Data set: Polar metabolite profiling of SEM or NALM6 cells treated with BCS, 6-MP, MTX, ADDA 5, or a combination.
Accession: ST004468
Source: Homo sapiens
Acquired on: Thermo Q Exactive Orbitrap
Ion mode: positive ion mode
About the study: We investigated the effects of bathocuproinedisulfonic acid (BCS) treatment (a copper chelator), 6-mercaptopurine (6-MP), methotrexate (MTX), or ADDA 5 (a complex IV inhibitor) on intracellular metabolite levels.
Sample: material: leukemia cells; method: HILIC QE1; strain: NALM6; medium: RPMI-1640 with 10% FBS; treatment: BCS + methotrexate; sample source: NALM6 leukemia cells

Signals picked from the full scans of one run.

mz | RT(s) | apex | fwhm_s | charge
265.081 | 184 | 2.6e5 | 13 | -
354.129 | 184 | 2.6e5 | 22 | -
326.134 | 184 | 2.5e5 | 25 | -
370.124 | 184 | 2.5e5 | 16 | -
189.065 | 184 | 2.4e5 | 10 | -
338.341 | 184 | 2.3e5 | 8 | -
116.070 | 184 | 2.1e5 | 22 | -
420.331 | 186 | 9.2e5 | 51 | -
235.068 | 186 | 8.1e5 | 17 | -
315.118 | 186 | 7.4e5 | 21 | -
224.102 | 186 | 6.5e5 | 29 | -
285.107 | 186 | 5.9e5 | 33 | -
868.886 | 186 | 5.4e5 | 8 | -
378.075 | 186 | 5.2e5 | 22 | -
192.086 | 186 | 5.1e5 | 13 | -
184.108 | 186 | 5.1e5 | 16 | -
274.092 | 186 | 4.4e5 | 16 | -
905.893 | 186 | 4.3e5 | 17 | -
240.086 | 186 | 3.7e5 | 27 | -
563.053 | 186 | 3.6e5 | 30 | -
194.044 | 186 | 3.3e5 | 30 | -
453.161 | 186 | 3.3e5 | 25 | -
246.097 | 186 | 3.2e5 | 24 | -
354.227 | 186 | 2.4e5 | 41 | -
427.167 | 186 | 2.0e5 | 19 | -
150.055 | 188 | 6.8e5 | 17 | -
202.180 | 188 | 6.1e5 | 21 | -
460.041 | 188 | 5.3e5 | 16 | -
836.913 | 188 | 4.1e5 | 16 | -
166.050 | 188 | 3.8e5 | 32 | -
446.019 | 188 | 3.5e5 | 32 | -
184.084 | 188 | 3.5e5 | 8 | -
685.020 | 188 | 3.4e5 | 24 | -
419.113 | 188 | 3.3e5 | 41 | -
178.049 | 188 | 2.7e5 | 46 | -
480.948 | 188 | 2.6e5 | 24 | -
780.588 | 188 | 2.3e5 | 14 | -
216.086 | 189 | 7.3e5 | 19 | -
269.076 | 189 | 6.2e5 | 56 | -
199.071 | 189 | 4.2e5 | 19 | -
267.083 | 189 | 4.1e5 | 65 | -
403.118 | 189 | 3.8e5 | 33 | -
284.124 | 189 | 3.7e5 | 40 | -
244.081 | 189 | 3.7e5 | 22 | -
228.086 | 189 | 3.4e5 | 33 | -
187.071 | 189 | 2.7e5 | 14 | -
354.119 | 189 | 2.5e5 | 19 | -
256.129 | 189 | 2.5e5 | 11 | -
334.112 | 189 | 1.9e5 | 10 | -
298.103 | 189 | 1.7e5 | 13 | -
875.919 | 191 | 7.8e5 | 21 | 1
446.010 | 191 | 7.3e5 | 19 | -
312.114 | 191 | 7.1e5 | 60 | -
396.198 | 191 | 6.2e5 | 32 | -
378.169 | 191 | 3.9e5 | 29 | -
362.157 | 191 | 3.6e5 | 54 | -
162.102 | 191 | 3.3e5 | 14 | -
523.954 | 191 | 2.5e5 | 13 | -
286.139 | 192 | 3.3e5 | 16 | -
303.071 | 192 | 3.2e5 | 14 | -
242.113 | 192 | 3.1e5 | 27 | -
484.253 | 192 | 2.5e5 | 22 | -
293.076 | 192 | 2.2e5 | 21 | -
91.724 | 192 | 2.2e5 | 27 | -
311.171 | 192 | 1.7e5 | 8 | -
211.088 | 194 | 9.1e5 | 13 | -
119.060 | 194 | 5.6e5 | 27 | -
289.065 | 194 | 5.5e5 | 11 | -
185.108 | 194 | 5.2e5 | 8 | -
420.955 | 194 | 4.4e5 | 27 | -
185.074 | 194 | 4.0e5 | 16 | -
245.095 | 194 | 3.0e5 | 25 | -
108.068 | 194 | 2.7e5 | 30 | -
522.251 | 194 | 2.6e5 | 13 | -
357.092 | 194 | 2.4e5 | 35 | -
136.087 | 195 | 9.6e5 | 30 | -
185.077 | 195 | 7.4e5 | 10 | -
154.073 | 195 | 6.8e5 | 13 | -
263.069 | 195 | 4.5e5 | 11 | -
338.157 | 195 | 2.2e5 | 38 | -
149.076 | 195 | 1.9e5 | 9 | -
329.097 | 197 | 9.6e5 | 16 | -
153.065 | 197 | 9.6e5 | 36 | -
215.066 | 197 | 7.4e5 | 33 | -
281.139 | 197 | 6.9e5 | 65 | -
594.041 | 197 | 6.4e5 | 32 | -
449.968 | 197 | 6.0e5 | 35 | -
311.087 | 197 | 5.3e5 | 29 | -
434.101 | 197 | 4.8e5 | 11 | -
168.078 | 197 | 4.3e5 | 13 | -
393.122 | 197 | 4.0e5 | 6 | -
323.087 | 197 | 3.1e5 | 21 | -
242.065 | 197 | 3.1e5 | 21 | -
108.044 | 197 | 2.8e5 | 16 | -
197.063 | 197 | 2.7e5 | 30 | -
215.139 | 197 | 2.5e5 | 21 | -
150.068 | 197 | 2.5e5 | 13 | -
248.076 | 197 | 2.5e5 | 19 | -
146.117 | 197 | 2.4e5 | 9 | -
176.091 | 197 | 2.3e5 | 8 | -
